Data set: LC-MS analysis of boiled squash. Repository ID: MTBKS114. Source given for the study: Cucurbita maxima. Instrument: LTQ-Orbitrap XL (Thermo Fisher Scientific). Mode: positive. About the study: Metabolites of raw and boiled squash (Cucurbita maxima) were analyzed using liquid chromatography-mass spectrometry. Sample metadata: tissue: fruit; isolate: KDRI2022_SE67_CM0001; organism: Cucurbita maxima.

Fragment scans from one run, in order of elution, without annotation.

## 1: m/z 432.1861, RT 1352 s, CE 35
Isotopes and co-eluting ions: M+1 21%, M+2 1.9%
396.9813=100, 306.9419=32, 396.3806=17, 414.7613=9, 378.8654=6, 306.2539=5, 288.9243=5, 162.9739=5

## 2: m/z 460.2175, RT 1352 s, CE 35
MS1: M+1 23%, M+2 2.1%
397.0593=100, 306.9651=86, 163.0893=31, 440.7129=30, 288.9961=23, 396.4406=20, 378.8702=15, 415.1079=13, 144.9347=13, 442.1556=12, 398.0385=11, 441.3718=9, 350.8904=9, 270.9212=7, 315.0513=7, 252.9623=7, 423.9535=6, 309.1921=5, 377.1658=5, 423.2289=5, 316.0616=5, 234.9509=4, 357.2375=4, 421.9617=4, 329.1312=4, 395.0083=3, 439.0540=3, 199.0992=3, 294.9240=3, 332.8186=3, 204.8875=3, 216.8804=3, 307.9389=3, 413.9832=3, 435.0722=2, 360.6716=2

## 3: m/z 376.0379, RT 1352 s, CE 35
307.9405=100, 308.9439=7

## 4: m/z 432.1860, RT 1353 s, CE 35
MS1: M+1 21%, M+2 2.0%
396.8873=100, 306.9630=28, 306.3600=7, 414.8385=7, 378.9318=5, 162.9608=5, 289.1218=4, 414.0798=2

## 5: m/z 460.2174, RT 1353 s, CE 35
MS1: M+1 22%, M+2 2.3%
396.9567=100, 307.0554=68, 163.0431=34, 440.9966=31, 288.9179=21, 379.0416=18, 396.2628=15, 144.8398=11, 252.8698=10, 440.2452=10, 442.1285=9, 315.0988=9, 398.1158=8, 377.0394=7, 395.0492=7, 331.0186=5, 351.0159=5, 332.7710=5, 216.8526=5, 422.3297=5, 270.9459=4, 377.9971=4, 423.7898=4, 360.9818=4, 443.1902=4, 439.0633=3, 205.0033=3, 248.9783=3, 199.1186=3, 338.8951=3, 414.4702=3, 147.0329=3, 235.0387=3, 352.1255=3, 314.2474=3, 412.9023=3

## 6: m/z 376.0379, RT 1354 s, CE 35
307.9230=100, 308.9858=6

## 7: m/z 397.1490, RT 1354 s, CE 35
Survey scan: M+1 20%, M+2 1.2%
127.0001=100, 295.0966=92, 186.9893=55, 379.2349=48, 289.0224=41, 217.0979=38, 271.0826=36, 199.0782=27, 234.8255=23, 361.0275=19, 252.9367=16, 205.1045=14, 145.1129=11, 343.0629=9, 277.0551=8, 259.0569=6, 173.1640=6, 175.0409=5, 168.9273=4, 236.9813=4, 171.1758=4, 163.0897=3, 129.1356=3, 157.0428=2

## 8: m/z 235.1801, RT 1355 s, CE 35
86.0672=100, 87.1177=5

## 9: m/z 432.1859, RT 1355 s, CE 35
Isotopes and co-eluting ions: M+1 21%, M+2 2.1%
396.9070=100, 306.8690=33, 163.0161=5, 288.9303=4, 379.0912=4

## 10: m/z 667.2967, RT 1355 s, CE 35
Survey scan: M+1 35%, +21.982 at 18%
635.2372=100, 510.1008=18, 636.1934=17, 452.2739=9, 617.1739=5, 478.0978=3, 496.0242=3, 511.2373=3, 591.2209=2, 649.0366=2

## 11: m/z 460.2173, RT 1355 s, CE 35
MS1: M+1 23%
396.9025=100, 307.0279=74, 163.0040=36, 441.0548=28, 289.1294=26, 440.4036=16, 379.1116=14, 442.0087=13, 234.8722=8, 144.9188=8, 315.0933=7, 360.9223=7, 377.1369=6, 252.9746=6, 378.2950=6, 350.7330=5, 270.9828=4, 414.3907=4, 217.1871=4, 438.7625=4, 199.1037=4, 421.0109=3, 424.2559=3, 329.2433=3, 333.1919=3, 423.1554=3, 308.3199=3, 430.2636=3, 415.2334=3, 316.2456=3, 205.2009=3, 309.2494=3, 397.8393=3, 395.1873=2, 352.1937=2, 399.9012=2

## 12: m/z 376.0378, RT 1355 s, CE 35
307.9775=100

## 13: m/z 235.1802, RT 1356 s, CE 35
86.0339=100, 87.1650=6

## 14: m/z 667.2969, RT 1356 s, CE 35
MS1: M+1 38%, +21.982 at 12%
635.1871=100, 510.1384=20, 636.1890=19, 452.2385=9, 617.2076=6, 496.0541=3, 477.9747=3, 511.1390=3, 649.1123=3, 591.1530=3

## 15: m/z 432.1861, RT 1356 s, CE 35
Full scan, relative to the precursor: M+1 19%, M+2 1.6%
396.8878=100, 306.9931=30, 288.9992=5, 163.0422=4, 379.0072=4, 306.0812=3

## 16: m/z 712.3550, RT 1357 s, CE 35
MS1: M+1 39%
667.0924=100, 691.1568=4, 692.1954=2

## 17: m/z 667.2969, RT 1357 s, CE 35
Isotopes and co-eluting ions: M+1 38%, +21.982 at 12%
636.2410=100, 635.4084=20, 511.2205=14, 453.2205=9, 510.3498=7, 618.2441=6, 452.1971=5, 479.1650=3, 497.0776=3, 650.2910=3, 592.2042=2, 600.2872=2

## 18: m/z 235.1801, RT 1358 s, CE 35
86.0821=100, 87.0604=5

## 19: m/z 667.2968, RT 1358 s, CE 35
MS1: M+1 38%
635.2133=100, 510.1096=22, 636.2567=21, 452.2817=9, 617.1697=6, 495.9390=3, 478.1149=3, 511.1595=3, 591.1608=2, 649.1481=2

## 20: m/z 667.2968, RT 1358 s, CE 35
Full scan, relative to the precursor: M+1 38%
635.1910=100, 636.1798=34, 510.0957=20, 452.2974=7, 511.1450=6, 617.1564=5, 637.2308=4, 495.9167=3, 478.0204=3, 649.0444=3, 591.1641=3, 453.2323=3

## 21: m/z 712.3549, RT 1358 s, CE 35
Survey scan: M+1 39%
667.1075=100, 691.1519=3

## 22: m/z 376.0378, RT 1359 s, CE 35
307.9364=100

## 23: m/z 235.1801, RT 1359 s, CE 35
86.0634=100, 87.1189=6

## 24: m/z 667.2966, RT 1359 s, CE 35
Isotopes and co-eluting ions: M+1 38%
635.2023=100, 636.1692=19, 510.1622=18, 452.2552=9, 617.1919=5, 511.2634=3, 478.2068=3, 649.0762=3, 496.0038=3, 591.2087=3, 631.1647=2

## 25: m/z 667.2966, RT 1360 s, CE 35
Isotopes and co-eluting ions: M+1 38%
635.2310=100, 636.2145=34, 510.1771=20, 452.2831=7, 511.1805=6, 617.2286=4, 637.3304=4, 496.0219=3, 649.1179=3, 453.2812=3, 478.1193=3, 618.2337=2, 631.1666=2

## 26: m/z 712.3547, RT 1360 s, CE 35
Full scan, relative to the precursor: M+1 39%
667.0847=100, 691.1838=3

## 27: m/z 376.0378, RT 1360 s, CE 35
307.9636=100

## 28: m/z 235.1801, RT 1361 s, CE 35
86.0463=100, 87.0779=5

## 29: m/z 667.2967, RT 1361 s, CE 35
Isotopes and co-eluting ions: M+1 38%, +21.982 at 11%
635.1854=100, 510.1027=23, 636.1771=20, 452.1947=9, 617.1579=6, 511.2006=5, 495.9240=3, 478.0803=3, 631.1342=3, 649.1513=3, 591.1948=2, 648.2659=2, 453.1872=2

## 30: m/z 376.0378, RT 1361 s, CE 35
307.9098=100, 309.0635=6

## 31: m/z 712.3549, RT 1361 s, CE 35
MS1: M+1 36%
667.0726=100, 691.1679=4

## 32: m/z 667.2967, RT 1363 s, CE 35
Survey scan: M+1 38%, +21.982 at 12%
635.1913=100, 510.1396=33, 636.1801=18, 452.1699=9, 478.0948=5, 617.2092=5, 511.1900=5, 495.9457=4, 649.1047=4, 648.2362=3, 631.1931=3, 647.2184=3, 337.2030=3

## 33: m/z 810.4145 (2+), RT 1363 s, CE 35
736.4877=100, 679.7972=40, 1164.5193=24, 788.0266=16, 722.5645=15, 680.4401=13, 1221.4648=11, 1065.4275=11, 665.8261=10, 1165.5050=7, 793.5519=6, 801.6381=6, 666.5004=5, 994.4664=5, 792.7510=4, 1222.5261=4, 728.0731=3, 308.1981=2, 538.3248=2, 1066.4430=2, 671.1188=2

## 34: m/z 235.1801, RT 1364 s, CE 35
86.0442=100, 87.0510=6

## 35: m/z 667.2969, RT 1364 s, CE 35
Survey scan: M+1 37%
635.2397=100, 510.1228=45, 636.2662=17, 452.2612=9, 478.1223=7, 511.1797=5, 617.1518=4, 631.2104=4, 495.9733=4, 647.0927=3, 649.1367=3, 648.2302=3, 337.1349=2

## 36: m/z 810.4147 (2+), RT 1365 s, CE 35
736.5262=100, 680.0229=54, 1164.5364=27, 788.0599=19, 666.0656=16, 1221.5723=14, 722.3788=13, 1065.4637=10, 735.9218=9, 793.4472=8, 801.7402=7, 1165.6144=6, 994.4312=6, 727.9349=4, 1222.4672=4, 792.8178=4, 679.2896=4, 308.2719=3, 1066.6074=3, 723.0515=3, 538.3464=2

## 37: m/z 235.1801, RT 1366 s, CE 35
86.0383=100, 87.1221=5

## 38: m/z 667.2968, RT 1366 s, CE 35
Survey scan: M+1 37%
635.2017=100, 510.1041=50, 636.1852=17, 452.2314=10, 478.1053=7, 511.1882=7, 617.1534=6, 495.9584=5, 631.1538=4, 337.1605=3, 649.0964=3, 648.0346=3, 607.3066=2, 599.1897=2

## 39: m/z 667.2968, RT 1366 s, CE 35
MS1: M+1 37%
635.2695=100, 510.1349=51, 636.2183=33, 511.2137=14, 452.2003=8, 495.9998=6, 478.1807=5, 617.2177=4, 631.3299=4, 649.1025=3, 637.2414=3, 453.3105=3, 337.1888=3

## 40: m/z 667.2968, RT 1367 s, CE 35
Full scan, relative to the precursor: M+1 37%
635.1857=100, 510.1336=48, 636.2136=14, 452.2234=9, 478.1213=7, 511.2188=6, 617.2169=5, 631.1832=4, 496.1186=4, 649.0905=3, 599.1721=3, 337.1986=3, 648.1400=3, 591.2125=3, 607.2524=2
